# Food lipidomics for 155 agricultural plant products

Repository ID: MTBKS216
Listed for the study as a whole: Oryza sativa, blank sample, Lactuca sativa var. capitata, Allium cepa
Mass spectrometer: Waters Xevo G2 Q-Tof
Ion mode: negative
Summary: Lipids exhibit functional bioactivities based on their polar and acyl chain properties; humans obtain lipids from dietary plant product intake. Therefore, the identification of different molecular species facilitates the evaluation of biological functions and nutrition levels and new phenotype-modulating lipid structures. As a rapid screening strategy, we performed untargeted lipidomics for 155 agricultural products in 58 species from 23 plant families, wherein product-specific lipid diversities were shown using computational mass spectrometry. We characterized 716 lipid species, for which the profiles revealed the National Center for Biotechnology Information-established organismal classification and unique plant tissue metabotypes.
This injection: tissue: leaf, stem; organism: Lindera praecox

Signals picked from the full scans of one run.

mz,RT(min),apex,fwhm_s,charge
669.449,3.70,3.0e2,5,-
100.933,3.74,5.5e2,22,-
557.452,3.74,5.1e2,11,-
874.539,3.77,5.0e2,10,-
489.399,3.77,1.5e2,6,-
1470.003,3.87,3.8e2,13,-
863.672,3.90,7.3e2,18,-
777.537,3.90,3.4e2,17,-
320.719,3.90,1.6e2,18,-
1492.006,3.93,7.7e2,7,-
762.550,3.93,3.8e2,10,-
838.664,3.93,1.7e2,16,-
1557.068,3.96,4.6e2,10,-
504.414,3.99,7.8e2,7,-
1501.056,3.99,4.6e2,11,-
1552.078,3.99,2.1e2,11,-
845.548,4.02,8.0e2,10,1
1503.056,4.02,7.0e2,8,-
889.692,4.02,4.5e2,14,-
109.041,4.06,3.5e2,30,-
778.543,4.06,1.7e2,12,-
405.336,4.09,7.4e2,7,-
1551.088,4.09,5.2e2,7,-
542.490,4.09,3.2e2,6,-
866.576,4.09,2.6e2,6,-
142.885,4.09,2.2e2,24,-
979.601,4.12,7.4e2,6,-
694.455,4.12,7.3e2,4,-
489.396,4.12,5.5e2,5,-
901.555,4.12,4.9e2,5,-
766.531,4.12,3.7e2,17,-
709.461,4.12,2.4e2,6,-
766.541,4.13,4.8e2,9,-
144.882,4.13,2.9e2,19,-
866.706,4.13,2.4e2,11,-
740.568,4.14,7.9e2,4,-
180.840,4.14,7.7e2,6,-
513.423,4.14,5.0e2,7,-
1553.078,4.14,3.0e2,3,1
670.466,4.15,1.5e2,5,-
